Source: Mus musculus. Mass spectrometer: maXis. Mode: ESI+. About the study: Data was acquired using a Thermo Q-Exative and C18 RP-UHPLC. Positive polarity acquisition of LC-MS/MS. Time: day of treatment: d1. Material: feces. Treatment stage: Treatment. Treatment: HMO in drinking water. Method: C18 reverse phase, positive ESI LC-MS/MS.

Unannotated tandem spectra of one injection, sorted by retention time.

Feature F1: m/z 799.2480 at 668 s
m/z,intensidade
374.2484,7
453.8245,5
460.3145,6
635.4412,7
686.8426,6
720.8553,8
721.2198,7
721.5386,10
750.5501,5
799.2485,100

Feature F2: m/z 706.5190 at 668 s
m/z,intensidade
115.0795,6
157.1115,5
186.1349,5
380.7753,6
389.2695,7
563.4044,5
686.8344,12
687.1738,24
687.5042,7
706.5173,100

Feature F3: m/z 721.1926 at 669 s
m/z,intensidade
117.0941,4
186.1348,2
373.2518,3
380.2606,3
431.3055,5
460.3211,4
467.3255,3
525.3721,2
547.4041,3
721.1935,100

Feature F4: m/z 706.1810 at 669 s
m/z,intensidade
351.2384,5
389.2710,5
409.2912,5
505.3605,9
561.3873,5
621.4456,5
686.8349,12
687.1724,9
687.5005,7
706.1812,100

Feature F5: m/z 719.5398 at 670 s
m/z,intensidade
371.2594,50
431.2938,49
433.3000,46
438.3065,45
438.8076,44
447.3177,50
460.3202,100
467.3336,46
549.3784,45
679.4952,47

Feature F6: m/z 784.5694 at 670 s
m/z,intensidade
117.0950,5
175.0410,4
410.2748,4
453.3334,5
467.8339,4
721.2006,6
735.5250,6
735.8600,7
737.5379,5
784.5685,100

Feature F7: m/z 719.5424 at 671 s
m/z,intensidade
380.2632,100
389.2683,99
402.2787,85
431.8068,79
438.3043,67
467.3294,79
518.3669,67
563.4016,73
700.0073,71
716.5165,81

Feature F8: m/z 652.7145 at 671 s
m/z,intensidade
319.1995,15
347.2305,16
350.2227,16
447.2894,15
497.3569,16
541.3522,14
562.8668,15
577.3967,20
595.4082,17
652.7114,100

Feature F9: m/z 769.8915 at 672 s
m/z,intensidade
233.1867,6
351.2392,5
446.3144,5
496.3484,8
521.3423,5
706.1705,5
720.8585,7
721.1918,12
721.5195,13
769.8901,100

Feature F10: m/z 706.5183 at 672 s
m/z,intensidade
380.2662,2
409.2884,4
438.3114,2
447.3134,2
467.3316,2
496.3552,3
505.3558,2
525.3770,2
679.4926,2
706.5185,100

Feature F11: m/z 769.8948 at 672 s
m/z,intensidade
359.2444,4
437.2972,4
446.3011,4
477.3240,5
554.8968,4
720.8564,6
721.1917,6
721.5197,6
721.8554,6
769.8942,100

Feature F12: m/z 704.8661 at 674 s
m/z,intensidade
380.2653,86
389.2719,83
409.2892,92
438.3077,89
447.3146,100
467.3309,94
467.8293,88
496.3551,72
554.9032,78
679.4930,78

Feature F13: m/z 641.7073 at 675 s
m/z,intensidade
349.2009,13
360.7292,13
418.2831,18
513.3564,15
577.8992,15
581.3740,15
625.1959,14
634.4307,12
639.4288,19
641.7098,100

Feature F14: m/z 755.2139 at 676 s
m/z,intensidade
467.8312,6
511.3622,5
540.3749,4
686.8238,5
706.1829,16
706.5192,24
706.8497,21
707.1760,7
707.5236,5
755.2138,100

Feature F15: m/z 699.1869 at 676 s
m/z,intensidade
389.2665,81
409.2836,77
409.7853,56
438.3085,84
447.3130,58
467.3305,100
496.3485,56
505.3589,56
525.3774,56
554.3950,57

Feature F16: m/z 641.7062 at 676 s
m/z,intensidade
197.1216,23
337.0043,17
337.2233,20
351.2461,17
375.2612,27
422.9462,17
594.3769,17
630.4243,18
639.4319,29
641.7010,100

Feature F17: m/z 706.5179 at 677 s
m/z,intensidade
117.0963,2
380.2647,3
389.2686,3
409.2885,2
438.3091,2
447.3145,2
467.3298,3
496.3511,2
679.4947,2
706.5179,100

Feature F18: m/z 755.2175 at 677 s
m/z,intensidade
380.2669,3
389.2741,4
424.7987,3
482.3319,4
706.1815,10
706.5179,14
706.8482,14
707.1899,4
707.5193,5
755.2177,100

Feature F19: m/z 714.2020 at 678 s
m/z,intensidade
389.2689,82
438.3122,53
460.3262,81
489.3494,61
496.3506,99
700.7544,55
711.2607,55
711.5054,100
711.8470,56
712.1763,54

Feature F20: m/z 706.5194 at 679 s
m/z,intensidade
389.2706,2
409.2868,3
438.3084,2
447.3145,2
496.3576,2
505.3587,2
525.3755,2
621.4523,2
679.4922,2
706.5197,100

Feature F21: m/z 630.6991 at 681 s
m/z,intensidade
158.9723,19
221.0125,17
306.2005,16
314.1975,15
431.8165,16
454.3110,16
483.3065,17
525.3729,23
583.4324,22
630.6996,100

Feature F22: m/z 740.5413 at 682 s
m/z,intensidade
373.7532,5
447.3257,4
564.4142,5
621.4515,5
699.9865,5
720.8629,4
721.1994,6
737.2700,4
737.5190,8
740.5391,100

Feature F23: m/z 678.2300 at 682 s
m/z,intensidade
244.1829,29
392.1927,31
417.2606,30
427.1792,39
474.1897,37
511.3615,50
511.8652,40
527.7010,32
648.1323,30
678.2318,100

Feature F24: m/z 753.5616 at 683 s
m/z,intensidade
230.1592,33
380.2538,24
424.2934,23
482.3324,22
706.1864,58
706.2775,22
706.5142,77
706.8517,100
707.1815,34
707.5087,24

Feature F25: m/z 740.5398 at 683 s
m/z,intensidade
117.0980,3
161.1244,3
317.2071,3
373.2512,5
393.2681,3
433.3001,3
460.3261,5
496.3569,7
723.5253,3
740.5367,100

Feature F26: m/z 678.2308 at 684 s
m/z,intensidade
371.2629,13
389.2453,12
395.2684,20
419.2705,15
431.2947,15
432.3050,15
476.3114,17
554.0713,11
621.4582,11
678.2281,100

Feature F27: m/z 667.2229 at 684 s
m/z,intensidade
226.9592,26
231.1525,28
279.2080,28
330.2086,25
380.2915,31
511.3545,31
622.5027,26
627.9559,31
664.2240,31
667.2237,100

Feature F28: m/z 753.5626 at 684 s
m/z,intensidade
395.2734,29
431.2944,31
447.3096,27
467.3290,32
482.3381,30
593.4142,34
706.1804,89
706.5145,100
706.8494,58
707.1875,33

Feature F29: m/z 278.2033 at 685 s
m/z,intensidade
91.0576,52
105.0733,40
117.0748,38
178.0853,46
179.0926,37
191.0951,100
204.1018,37
205.1109,50
218.1190,61
233.1430,56

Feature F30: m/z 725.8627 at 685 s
m/z,intensidade
380.2591,6
389.2637,5
438.3085,5
447.3093,5
505.3487,7
612.4355,5
706.1718,12
706.5077,6
706.8533,5
725.8618,100

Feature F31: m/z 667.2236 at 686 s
m/z,intensidade
337.2372,12
489.3605,13
497.8474,13
555.4047,12
567.4349,12
569.9191,13
570.9589,12
599.4089,17
663.3008,12
667.2171,100

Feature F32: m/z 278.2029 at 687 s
m/z,intensidade
105.0738,59
117.0746,68
155.0928,40
179.0929,47
191.0936,100
203.0936,38
204.1014,40
205.1094,37
218.1181,75
233.1430,61

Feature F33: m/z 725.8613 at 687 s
m/z,intensidade
331.2224,4
371.2478,4
380.2534,4
438.3052,4
438.8064,6
447.3154,4
467.3229,6
706.1876,4
706.5193,4
725.8614,100

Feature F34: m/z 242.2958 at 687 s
m/z,intensidade
100.1160,40
100.1337,9
128.1487,10
142.1651,100
143.1659,10
158.9779,10
168.0957,12
184.2124,19
186.2296,17
242.2946,52

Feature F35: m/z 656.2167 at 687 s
m/z,intensidade
354.9958,21
366.2305,21
533.6851,21
584.4059,31
599.4266,21
621.4384,21
638.4395,23
652.7392,20
654.0706,24
656.2159,100

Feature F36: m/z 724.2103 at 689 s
m/z,intensidade
322.2129,54
351.2418,53
380.2618,100
409.2817,87
438.3103,90
496.3568,91
505.3587,80
563.3980,72
679.4871,57
721.5228,64

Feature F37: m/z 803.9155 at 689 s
m/z,intensidade
226.9685,8
314.7042,12
497.3327,12
584.9083,10
706.8599,9
717.7580,8
725.5232,15
725.8550,10
740.5452,11
803.9146,100

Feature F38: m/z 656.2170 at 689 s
m/z,intensidade
108.0944,13
148.9880,12
396.2503,11
405.3364,11
497.3547,12
512.3600,15
598.9076,11
652.9290,12
654.4640,19
656.2193,100

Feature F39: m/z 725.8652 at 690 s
m/z,intensidade
351.2385,3
409.2897,3
438.3088,4
447.3175,2
467.3255,3
505.3613,2
525.3782,2
554.3967,2
679.4869,3
725.8666,100

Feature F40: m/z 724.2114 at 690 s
m/z,intensidade
313.2125,77
389.2704,71
409.2850,84
438.8140,73
447.3173,100
496.3563,85
505.3589,81
525.3748,73
554.3967,76
563.4072,82

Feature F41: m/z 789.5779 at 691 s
m/z,intensidade
395.2782,9
433.2878,9
684.5244,8
725.8726,9
740.5386,20
740.8757,11
741.8765,11
754.5246,8
764.5474,8
789.5754,100

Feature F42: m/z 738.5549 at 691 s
m/z,intensidade
117.0960,67
373.2531,100
460.3214,70
467.3261,92
467.8310,88
489.3454,77
505.3531,96
736.5295,75
736.7687,75
738.5505,79

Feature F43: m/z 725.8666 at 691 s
m/z,intensidade
351.2408,3
409.2857,2
438.3100,4
467.8347,3
496.3566,2
505.3603,3
525.3764,2
563.4023,3
679.4957,2
725.8666,100

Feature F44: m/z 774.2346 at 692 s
m/z,intensidade
482.8465,12
505.3601,13
725.5333,45
725.8607,61
726.1993,42
726.5258,24
755.2214,16
755.5383,13
772.6118,13
774.2274,100

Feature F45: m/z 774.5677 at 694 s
m/z,intensidade
117.0964,11
366.2458,11
482.8351,8
540.3813,10
725.5274,16
725.8741,22
726.1981,23
726.5410,11
727.1890,9
774.5655,100

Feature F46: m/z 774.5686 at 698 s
m/z,intensidade
337.2252,5
351.2422,5
409.7832,4
424.2936,6
725.5327,13
725.8654,20
726.2006,17
726.5351,8
726.8640,5
774.5685,100

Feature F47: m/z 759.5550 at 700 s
m/z,intensidade
115.0764,6
163.0013,10
438.3053,8
467.8162,7
496.3644,6
496.8651,10
605.4331,7
692.4822,6
731.4903,7
759.5517,100

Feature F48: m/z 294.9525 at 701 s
m/z,intensidade
93.9595,11
97.9594,13
115.9700,100
116.9736,11
117.9657,38
119.9574,35
133.9812,14
135.9753,12
158.9670,14
188.0324,11

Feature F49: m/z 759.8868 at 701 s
m/z,intensidade
117.0995,8
351.2350,8
373.2589,6
439.3041,5
467.3211,11
491.3369,6
607.4265,6
723.5280,8
740.2045,6
759.8880,100

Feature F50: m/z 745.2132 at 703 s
m/z,intensidade
117.0997,9
371.2586,12
380.2596,14
467.3353,10
467.8232,9
496.3479,9
725.5361,9
725.8602,32
737.5452,9
745.2132,100

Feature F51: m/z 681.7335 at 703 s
m/z,intensidade
118.1012,9
245.1260,15
301.1947,11
372.2495,9
418.2890,11
526.3567,9
670.4718,8
678.1586,10
678.7126,9
681.7330,100

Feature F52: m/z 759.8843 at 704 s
m/z,intensidade
186.1297,4
447.3059,4
460.8199,5
518.8848,3
525.8741,4
547.3910,4
576.4126,3
641.4619,4
740.7847,4
759.8846,100

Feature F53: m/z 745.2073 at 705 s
m/z,intensidade
371.2533,5
380.7603,5
409.2772,4
467.3455,6
496.3486,4
554.4078,4
725.5228,5
725.8601,8
737.5206,4
745.2064,100

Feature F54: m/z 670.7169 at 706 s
m/z,intensidade
158.9695,19
336.2186,20
388.2791,18
461.3765,19
482.3311,27
511.3524,19
567.4322,20
667.4203,32
668.4224,19
670.7177,100

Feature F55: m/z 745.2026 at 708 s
m/z,intensidade
389.2655,5
409.2764,5
467.3153,5
468.3325,4
496.3412,5
496.8552,5
505.3496,4
525.3635,4
679.4843,3
745.2008,100

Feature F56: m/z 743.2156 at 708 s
m/z,intensidade
389.2642,94
447.3071,79
467.3248,82
467.8207,76
496.3448,81
525.3636,77
554.3864,75
563.3950,71
737.5257,65
740.2570,100

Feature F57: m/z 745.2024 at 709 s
m/z,intensidade
380.2575,4
380.7628,3
389.2652,3
409.2759,10
447.3149,4
467.3186,3
505.3501,3
525.3607,6
583.9138,3
745.2023,100

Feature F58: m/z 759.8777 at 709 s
m/z,intensidade
409.2749,5
409.3031,4
409.7833,5
431.2970,5
447.3034,5
467.3217,6
489.3340,8
665.4648,6
679.4747,5
759.8782,100

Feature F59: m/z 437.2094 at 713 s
m/z,intensidade
110.0720,14
163.0033,30
164.0823,17
184.8909,12
191.0877,13
270.0697,12
371.2667,14
435.2255,16
435.3420,16
437.2077,100

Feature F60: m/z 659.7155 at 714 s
m/z,intensidade
108.0914,16
117.0957,19
221.0149,14
381.7558,14
402.2834,14
482.3356,14
493.3655,14
585.0162,15
655.4659,16
659.7169,100

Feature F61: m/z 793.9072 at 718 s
m/z,intensidade
157.1071,9
215.1610,14
409.2758,11
744.8737,19
745.2076,39
745.5309,28
745.8828,13
746.1910,13
756.7924,10
793.9022,100

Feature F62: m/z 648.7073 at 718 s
m/z,intensidade
84.0829,20
175.0419,27
313.2117,31
380.2614,20
409.2730,30
569.9111,25
597.8912,19
605.4153,19
606.4234,20
648.7084,100

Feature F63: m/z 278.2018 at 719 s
m/z,intensidade
105.0729,87
117.0740,74
129.0748,46
178.0850,50
179.0929,57
191.0934,100
203.0920,61
205.1087,71
218.1185,86
233.1414,79

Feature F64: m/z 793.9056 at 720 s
m/z,intensidade
366.2437,9
431.2747,7
744.8684,10
745.2014,12
745.5342,17
745.7309,7
745.8759,22
746.2119,13
765.2158,8
793.9071,100

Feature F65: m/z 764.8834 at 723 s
m/z,intensidade
255.0670,23
409.2735,18
467.3252,19
724.9861,18
737.5215,17
744.8664,45
745.1358,19
745.5146,26
758.0277,17
764.8772,100

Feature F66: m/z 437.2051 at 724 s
m/z,intensidade
210.1292,12
223.1160,12
228.9862,12
241.0559,13
267.0446,13
349.2232,12
361.1521,13
381.2938,13
434.3971,12
437.2065,100

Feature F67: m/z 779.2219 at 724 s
m/z,intensidade
87.9483,7
208.0623,9
371.2509,9
373.2430,8
431.7866,8
439.3251,8
467.3272,8
583.4055,9
776.4510,7
779.2203,100

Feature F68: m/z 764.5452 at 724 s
m/z,intensidade
215.1588,7
313.2015,7
371.2446,6
389.2657,7
438.3015,8
447.3134,7
670.4687,8
744.8547,7
745.1957,11
764.5447,100

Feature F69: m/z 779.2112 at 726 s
m/z,intensidade
273.1961,6
389.2547,7
402.2533,11
409.2644,9
438.2926,9
489.3249,11
554.3831,8
759.4782,7
776.7840,8
779.2080,100

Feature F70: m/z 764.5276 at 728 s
m/z,intensidade
175.1332,5
389.2502,7
409.2659,8
438.2918,5
438.7927,5
563.3738,4
621.4158,6
679.4658,5
737.5079,7
764.5289,100

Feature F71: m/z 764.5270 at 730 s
m/z,intensidade
117.0901,4
273.1846,4
409.2642,5
447.2972,4
496.3287,6
496.8273,5
505.3335,4
525.8625,4
641.4280,5
764.5263,100

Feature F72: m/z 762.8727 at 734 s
m/z,intensidade
175.1346,83
215.1517,74
380.7473,61
409.2679,56
447.2912,82
466.8051,59
467.3008,100
496.3249,84
525.3434,67
554.3677,75

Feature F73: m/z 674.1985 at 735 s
m/z,intensidade
90.9842,16
418.2740,17
435.2795,20
496.3216,24
562.3768,17
586.0607,16
619.7529,18
628.3915,17
643.0297,19
674.1971,100

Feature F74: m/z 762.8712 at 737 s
m/z,intensidade
117.0878,60
248.1597,63
409.2595,68
438.2884,95
438.7921,63
467.3072,97
467.8016,63
496.3246,87
525.8600,66
737.5028,100

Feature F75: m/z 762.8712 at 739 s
m/z,intensidade
215.1412,47
351.2217,70
389.2565,58
438.2871,100
447.2913,75
467.3109,65
554.8677,49
563.3735,49
679.4617,64
757.9506,51

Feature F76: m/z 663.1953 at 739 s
m/z,intensidade
107.9695,24
115.0794,28
193.0093,23
209.0096,24
294.9401,23
461.2854,24
611.6447,31
640.6589,25
661.4449,39
663.1918,100

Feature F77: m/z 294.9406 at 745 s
m/z,intensidade
115.9636,100
117.0694,12
117.9596,51
119.9560,14
127.9589,12
133.9749,18
135.9769,14
158.9643,27
229.9567,23
254.2848,15

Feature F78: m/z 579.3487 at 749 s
m/z,intensidade
100.9402,8
158.9650,9
163.0057,10
198.9952,9
205.0532,9
287.1628,9
357.2162,10
373.2273,9
399.1329,8
579.3481,100

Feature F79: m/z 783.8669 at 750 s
m/z,intensidade
157.1181,12
380.2409,12
438.7868,14
467.3025,20
496.3272,13
554.3656,12
582.3845,12
583.8764,12
769.2484,12
783.8727,100

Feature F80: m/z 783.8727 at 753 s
m/z,intensidade
215.1533,11
233.1778,7
351.2232,9
389.2478,12
409.2698,9
438.2921,8
496.3295,11
496.8463,10
679.4625,7
783.8749,100

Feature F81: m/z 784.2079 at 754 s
m/z,intensidade
186.1229,10
234.1831,11
351.2230,11
409.7560,8
497.3462,9
525.3488,10
554.3779,11
670.4480,9
737.5017,8
784.2015,100

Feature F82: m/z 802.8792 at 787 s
m/z,intensidade
227.0701,21
408.2597,21
415.1978,22
438.3333,22
467.3242,24
525.8777,23
554.3675,30
583.4072,20
597.4151,21
802.8866,100

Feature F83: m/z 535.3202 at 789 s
m/z,intensidade
108.0433,16
158.9671,23
162.9921,15
229.0657,11
236.9767,12
301.2151,12
329.2152,12
332.0238,13
395.2330,14
535.3188,100

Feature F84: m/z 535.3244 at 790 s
m/z,intensidade
90.9727,13
90.9898,11
162.9986,11
212.9010,13
234.0850,21
301.2079,18
312.9383,13
322.9876,12
368.1980,13
535.3193,100

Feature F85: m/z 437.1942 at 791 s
m/z,intensidade
52.9860,14
90.9772,13
214.2557,16
218.0582,13
257.0899,13
289.1344,14
325.2122,16
327.2297,16
435.3387,15
437.1938,100

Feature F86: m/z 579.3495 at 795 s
m/z,intensidade
223.0258,17
226.1152,16
270.1145,16
327.2242,18
328.2226,20
331.3258,17
370.1994,15
374.2303,24
533.3568,23
579.3468,100

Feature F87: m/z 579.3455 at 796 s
m/z,intensidade
133.0675,10
170.9733,12
220.9991,10
327.2143,14
343.2262,11
408.9489,10
413.1584,17
443.1139,12
515.0587,11
579.3486,100

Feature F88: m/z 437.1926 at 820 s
m/z,intensidade
162.9958,15
177.9799,10
242.2863,10
271.1814,11
303.1094,10
327.2275,16
327.2755,11
330.2529,10
435.3210,22
437.1916,100

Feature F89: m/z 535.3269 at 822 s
m/z,intensidade
160.9949,13
176.9767,11
204.9745,11
215.0921,13
215.7544,15
234.0712,11
257.2657,11
258.9809,13
533.2591,12
535.3242,100

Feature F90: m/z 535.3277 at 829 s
m/z,intensidade
116.9878,11
135.0068,14
158.9694,11
212.0302,12
212.0563,13
301.2093,17
304.7827,12
355.0768,12
533.3743,15
535.3247,100
